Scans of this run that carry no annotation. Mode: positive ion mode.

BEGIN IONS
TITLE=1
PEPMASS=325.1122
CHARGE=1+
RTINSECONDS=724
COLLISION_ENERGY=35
126.917 3
144.925 6
162.830 11
216.991 3
222.926 2
247.107 3
252.984 8
258.859 16
270.985 25
288.267 15
288.910 100
307.053 8
END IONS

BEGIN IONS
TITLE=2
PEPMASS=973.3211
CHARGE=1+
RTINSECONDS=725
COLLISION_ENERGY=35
263.271 100
450.892 45
874.903 46
END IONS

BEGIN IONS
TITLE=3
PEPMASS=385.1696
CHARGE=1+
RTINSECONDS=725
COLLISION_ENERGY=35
127.929 4
137.067 7
139.016 8
169.013 6
185.936 4
204.127 34
205.040 20
222.152 24
222.955 12
234.900 7
245.242 4
261.077 4
271.835 3
281.094 5
287.182 7
288.989 5
295.013 15
309.087 6
324.849 23
326.086 14
327.352 6
337.389 3
348.912 10
367.258 100
368.114 6
END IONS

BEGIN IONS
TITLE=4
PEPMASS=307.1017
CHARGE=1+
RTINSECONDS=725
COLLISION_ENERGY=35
127.039 2
163.020 27
183.010 3
188.877 17
199.212 15
207.043 6
213.237 5
217.021 8
218.940 4
224.967 9
229.022 29
231.181 3
240.847 5
243.102 15
251.881 3
270.822 23
276.956 24
279.018 28
288.975 100
END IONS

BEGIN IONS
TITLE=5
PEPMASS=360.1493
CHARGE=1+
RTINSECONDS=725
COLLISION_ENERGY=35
145.136 2
179.891 8
197.947 5
276.967 3
288.145 3
288.886 7
306.812 9
324.951 100
342.274 31
342.900 27
END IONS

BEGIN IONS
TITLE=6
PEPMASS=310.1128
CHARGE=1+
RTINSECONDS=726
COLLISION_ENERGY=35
256.274 16
274.099 62
281.358 5
292.010 100
END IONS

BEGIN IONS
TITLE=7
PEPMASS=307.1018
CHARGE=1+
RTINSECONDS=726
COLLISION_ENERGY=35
117.016 3
127.062 5
144.884 9
147.122 3
150.818 5
153.188 5
168.981 4
171.018 3
185.010 3
195.127 7
198.977 20
202.932 25
211.174 6
217.013 2
218.863 3
221.046 4
225.168 10
229.150 21
240.875 12
243.044 21
247.178 2
252.988 9
258.862 3
261.254 10
271.061 77
277.137 7
278.914 20
289.012 100
END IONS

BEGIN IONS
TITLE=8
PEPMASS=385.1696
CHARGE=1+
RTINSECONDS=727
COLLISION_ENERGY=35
126.982 5
145.136 4
155.081 3
168.061 2
168.954 20
190.992 3
204.088 66
205.106 61
214.118 5
221.940 33
223.014 68
228.910 5
231.107 29
247.250 4
265.133 6
277.120 7
294.983 9
324.993 12
325.953 15
327.118 7
349.067 7
367.288 100
END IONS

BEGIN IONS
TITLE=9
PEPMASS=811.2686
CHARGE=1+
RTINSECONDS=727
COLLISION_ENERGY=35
255.099 85
283.090 84
289.046 34
309.937 100
499.414 22
535.367 65
569.613 58
613.615 47
651.307 35
751.992 81
767.407 37
770.590 33
783.240 38
END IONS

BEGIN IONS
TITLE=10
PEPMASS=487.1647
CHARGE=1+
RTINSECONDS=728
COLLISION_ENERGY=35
288.884 17
306.962 3
324.923 100
450.262 2
456.113 3
469.076 4
END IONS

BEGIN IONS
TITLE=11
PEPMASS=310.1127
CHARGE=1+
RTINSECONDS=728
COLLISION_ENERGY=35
263.942 3
274.149 56
292.024 100
END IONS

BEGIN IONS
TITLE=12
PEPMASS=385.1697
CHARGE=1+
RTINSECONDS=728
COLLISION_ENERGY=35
139.157 4
184.836 3
192.989 3
203.964 18
221.973 4
223.142 24
231.235 6
234.980 2
243.271 3
244.913 7
267.287 4
279.169 6
325.380 4
327.254 4
361.446 4
367.183 100
END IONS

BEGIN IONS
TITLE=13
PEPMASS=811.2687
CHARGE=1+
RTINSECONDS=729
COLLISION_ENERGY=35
248.982 51
309.363 32
539.439 41
651.544 100
END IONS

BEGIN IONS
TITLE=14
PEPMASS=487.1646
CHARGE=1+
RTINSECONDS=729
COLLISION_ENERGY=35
189.120 2
253.050 3
258.896 12
271.003 5
289.003 44
307.027 2
324.993 100
325.990 2
451.306 5
468.789 3
END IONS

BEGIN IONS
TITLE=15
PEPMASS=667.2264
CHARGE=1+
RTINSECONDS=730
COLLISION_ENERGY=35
220.825 20
224.795 7
253.168 5
254.231 6
271.072 8
288.828 6
307.148 21
325.021 100
325.891 37
343.068 11
371.368 3
390.848 6
469.000 4
486.293 18
486.964 63
487.875 24
505.072 7
545.552 11
547.966 8
640.013 37
649.191 19
END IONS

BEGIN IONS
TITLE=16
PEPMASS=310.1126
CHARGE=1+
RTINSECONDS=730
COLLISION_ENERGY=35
274.167 30
292.013 100
END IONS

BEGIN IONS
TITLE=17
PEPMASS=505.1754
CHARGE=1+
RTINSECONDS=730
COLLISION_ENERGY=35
162.144 2
270.969 3
272.286 2
288.863 19
289.954 10
306.704 5
324.944 100
326.011 87
343.179 13
405.263 4
414.033 26
461.374 10
486.968 57
487.755 19
END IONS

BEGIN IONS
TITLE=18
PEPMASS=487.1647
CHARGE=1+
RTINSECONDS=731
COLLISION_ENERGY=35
181.136 8
231.060 3
253.045 5
258.922 11
271.132 7
275.149 4
288.893 22
325.088 100
427.432 4
429.308 7
433.032 5
451.125 15
469.315 8
END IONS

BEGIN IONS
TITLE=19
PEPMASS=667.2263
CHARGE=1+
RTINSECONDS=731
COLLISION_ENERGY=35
198.846 6
210.751 2
253.200 3
257.898 6
272.262 13
324.957 100
325.996 17
342.368 3
343.261 8
386.429 4
450.403 6
486.784 35
487.522 3
504.201 3
505.418 4
595.213 5
605.023 15
648.663 21
649.322 2
END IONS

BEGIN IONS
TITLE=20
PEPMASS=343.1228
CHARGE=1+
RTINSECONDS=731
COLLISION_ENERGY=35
162.973 4
181.120 11
216.936 5
258.911 10
259.818 4
270.951 4
272.069 9
277.270 3
285.181 3
288.704 17
289.901 41
307.171 16
308.232 4
314.983 7
325.140 100
326.058 80
330.925 8
END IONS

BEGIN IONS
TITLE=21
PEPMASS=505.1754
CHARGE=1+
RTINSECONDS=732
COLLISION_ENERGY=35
195.966 3
254.166 8
258.984 6
270.747 4
272.011 3
289.158 24
289.944 5
307.146 2
308.354 3
324.908 98
326.036 100
342.159 3
343.236 6
348.049 10
413.948 38
433.860 8
469.512 4
484.772 2
486.418 17
487.374 36
488.047 3
END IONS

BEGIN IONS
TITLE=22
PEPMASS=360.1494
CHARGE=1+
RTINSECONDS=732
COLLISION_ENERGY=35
144.846 3
162.847 3
179.954 6
198.047 5
276.924 6
288.914 4
306.805 11
325.080 100
341.958 4
342.834 59
END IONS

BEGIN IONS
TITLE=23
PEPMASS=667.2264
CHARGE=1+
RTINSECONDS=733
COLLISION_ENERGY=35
223.110 27
271.121 8
288.942 74
289.874 20
307.235 17
324.993 100
326.098 5
415.096 6
420.201 8
422.784 6
432.895 5
450.834 4
468.667 15
485.868 5
486.966 73
487.654 9
587.770 8
611.539 16
631.054 9
648.837 32
649.739 38
END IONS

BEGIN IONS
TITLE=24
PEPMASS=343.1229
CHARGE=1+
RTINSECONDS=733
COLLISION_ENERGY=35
126.989 3
144.916 5
163.008 4
181.008 6
217.114 3
251.159 3
252.925 8
259.236 9
272.076 9
277.250 3
289.308 14
290.046 30
299.934 9
307.235 12
308.153 5
324.236 5
325.032 85
325.909 100
END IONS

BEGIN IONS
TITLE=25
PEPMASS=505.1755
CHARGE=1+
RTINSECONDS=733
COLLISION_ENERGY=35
175.117 8
197.907 4
241.781 10
248.246 29
252.802 2
272.084 8
289.162 21
290.037 16
313.115 8
324.860 100
325.920 92
343.364 43
344.142 5
347.331 11
405.198 11
413.828 61
416.208 16
424.503 18
439.391 3
452.061 5
460.210 10
469.034 9
470.141 3
486.745 28
487.790 72
488.498 12
497.514 10
END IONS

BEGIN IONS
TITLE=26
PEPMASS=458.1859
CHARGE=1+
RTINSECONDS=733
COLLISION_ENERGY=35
261.324 28
270.935 13
278.204 100
295.907 79
420.775 52
440.398 22
END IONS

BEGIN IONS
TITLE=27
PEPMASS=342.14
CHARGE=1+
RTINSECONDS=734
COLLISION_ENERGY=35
145.016 2
162.842 3
179.975 4
253.052 2
258.221 2
259.032 5
270.951 5
288.831 38
307.137 4
325.081 100
END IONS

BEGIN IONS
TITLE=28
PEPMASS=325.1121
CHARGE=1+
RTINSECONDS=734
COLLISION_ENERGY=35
145.033 6
162.913 7
164.003 3
206.036 3
216.870 2
217.789 2
248.078 3
254.051 6
258.890 3
260.009 10
268.212 4
269.287 30
272.057 30
289.926 100
308.076 16
END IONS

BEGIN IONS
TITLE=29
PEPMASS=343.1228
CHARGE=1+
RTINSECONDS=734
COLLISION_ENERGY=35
138.818 5
163.208 4
164.917 13
216.855 2
217.762 4
221.205 10
247.976 4
259.746 6
287.702 4
288.930 2
289.859 12
306.741 9
324.793 100
325.916 92
END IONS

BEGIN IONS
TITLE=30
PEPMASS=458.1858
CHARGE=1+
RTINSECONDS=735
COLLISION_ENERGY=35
278.018 6
295.189 19
296.164 21
324.838 20
368.150 29
385.919 6
397.224 11
440.087 100
END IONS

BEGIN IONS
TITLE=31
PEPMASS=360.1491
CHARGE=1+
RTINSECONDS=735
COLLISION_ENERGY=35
162.884 3
179.945 5
197.993 5
288.772 7
306.888 4
324.974 100
342.327 19
342.943 25
END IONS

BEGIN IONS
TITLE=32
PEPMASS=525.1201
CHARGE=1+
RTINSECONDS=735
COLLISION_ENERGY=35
354.097 2
363.065 100
END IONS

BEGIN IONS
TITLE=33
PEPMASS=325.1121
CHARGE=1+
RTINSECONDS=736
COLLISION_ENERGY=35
127.856 4
162.951 5
199.886 2
217.982 3
230.197 3
241.974 3
254.074 11
259.857 13
268.200 9
269.178 36
272.106 17
289.822 100
308.212 13
END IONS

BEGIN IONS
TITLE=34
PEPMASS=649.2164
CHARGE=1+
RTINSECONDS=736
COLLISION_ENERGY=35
270.834 18
272.173 13
324.890 100
325.813 51
410.330 28
433.044 19
489.299 85
527.315 29
531.251 40
631.958 31
END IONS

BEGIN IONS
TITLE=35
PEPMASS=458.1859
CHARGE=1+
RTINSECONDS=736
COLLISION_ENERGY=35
278.190 16
295.359 15
296.101 24
325.148 17
399.390 7
420.281 12
429.044 6
439.530 43
440.267 100
448.236 5
END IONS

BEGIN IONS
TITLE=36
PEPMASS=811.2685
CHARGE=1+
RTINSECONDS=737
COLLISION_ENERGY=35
255.030 19
352.960 76
464.374 73
469.458 56
480.706 83
750.755 100
END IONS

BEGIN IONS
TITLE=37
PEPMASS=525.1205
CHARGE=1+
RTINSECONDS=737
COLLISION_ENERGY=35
273.062 3
354.150 7
363.099 100
489.107 3
506.415 3
END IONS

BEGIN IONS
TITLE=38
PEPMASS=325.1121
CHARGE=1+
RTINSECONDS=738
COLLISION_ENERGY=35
145.891 4
162.882 3
163.951 4
218.271 4
224.185 3
230.095 2
248.209 4
251.120 3
253.884 12
258.723 4
259.854 16
268.135 10
269.201 34
272.121 21
289.220 14
289.947 100
308.070 17
END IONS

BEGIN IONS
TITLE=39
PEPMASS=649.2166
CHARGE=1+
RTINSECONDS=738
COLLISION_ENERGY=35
325.786 46
464.904 31
488.033 100
590.585 14
END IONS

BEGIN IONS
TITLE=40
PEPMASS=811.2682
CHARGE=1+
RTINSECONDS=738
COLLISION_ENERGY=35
274.950 17
504.434 11
585.396 14
695.290 33
705.377 100
738.921 11
751.471 38
777.764 23
END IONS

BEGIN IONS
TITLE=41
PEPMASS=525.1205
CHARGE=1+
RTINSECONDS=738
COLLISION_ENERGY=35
273.096 4
353.388 2
354.248 9
363.060 100
443.273 4
506.084 3
513.164 5
END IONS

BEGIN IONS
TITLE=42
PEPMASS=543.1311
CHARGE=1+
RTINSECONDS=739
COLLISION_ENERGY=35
363.090 19
381.217 100
END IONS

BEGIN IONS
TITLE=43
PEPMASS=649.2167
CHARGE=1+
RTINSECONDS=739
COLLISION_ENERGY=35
326.379 23
328.157 47
517.057 55
597.980 79
605.209 100
632.555 38
END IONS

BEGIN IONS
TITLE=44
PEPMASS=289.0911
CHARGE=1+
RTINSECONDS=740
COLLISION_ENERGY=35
108.993 2
112.966 2
126.968 15
134.968 3
138.849 3
144.894 16
150.939 3
153.054 4
162.935 11
169.031 6
180.920 3
185.092 4
193.120 14
195.020 2
199.053 4
204.937 4
206.902 5
210.994 13
216.962 4
222.914 9
225.116 7
229.099 3
235.104 6
241.183 3
242.942 13
253.067 36
261.126 9
271.122 100
END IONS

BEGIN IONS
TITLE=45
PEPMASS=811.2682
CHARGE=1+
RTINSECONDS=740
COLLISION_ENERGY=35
288.054 50
346.906 100
478.553 28
508.612 71
525.186 31
527.660 74
593.418 89
612.780 76
648.165 72
713.514 26
765.348 46
766.063 59
768.615 84
792.246 90
END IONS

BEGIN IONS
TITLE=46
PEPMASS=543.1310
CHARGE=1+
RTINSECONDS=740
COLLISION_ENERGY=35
363.109 25
381.205 100
END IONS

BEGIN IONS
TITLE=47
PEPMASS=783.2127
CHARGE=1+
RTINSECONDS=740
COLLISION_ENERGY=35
391.878 45
621.297 83
766.436 100
END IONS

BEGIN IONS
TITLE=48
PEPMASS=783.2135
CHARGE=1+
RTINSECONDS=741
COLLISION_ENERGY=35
249.247 57
371.489 73
571.143 61
620.361 100
END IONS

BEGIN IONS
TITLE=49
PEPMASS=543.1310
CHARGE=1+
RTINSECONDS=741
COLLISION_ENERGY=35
363.076 18
381.214 100
END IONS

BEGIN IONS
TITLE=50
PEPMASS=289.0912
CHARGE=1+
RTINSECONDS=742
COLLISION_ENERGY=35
109.028 4
127.010 14
145.061 6
152.932 3
162.802 5
168.873 2
170.907 4
172.909 4
174.956 3
181.161 4
187.113 3
189.006 3
192.883 3
198.960 5
203.091 5
208.121 7
210.943 15
223.120 11
225.168 13
234.977 2
241.224 7
243.089 9
253.165 38
258.958 3
260.897 4
271.015 100
279.976 3
END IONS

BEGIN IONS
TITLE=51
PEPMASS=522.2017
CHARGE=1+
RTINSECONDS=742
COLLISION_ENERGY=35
162.849 2
253.144 2
258.730 3
270.997 5
288.928 14
306.884 4
324.909 100
342.775 38
486.046 5
486.699 34
END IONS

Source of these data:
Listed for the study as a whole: food metagenome, blank sample
MS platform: LTQ-FT (Thermo Fisher Scientific)
Run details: food: Lactic acid bacteria beverages; organism: food metagenome
Title: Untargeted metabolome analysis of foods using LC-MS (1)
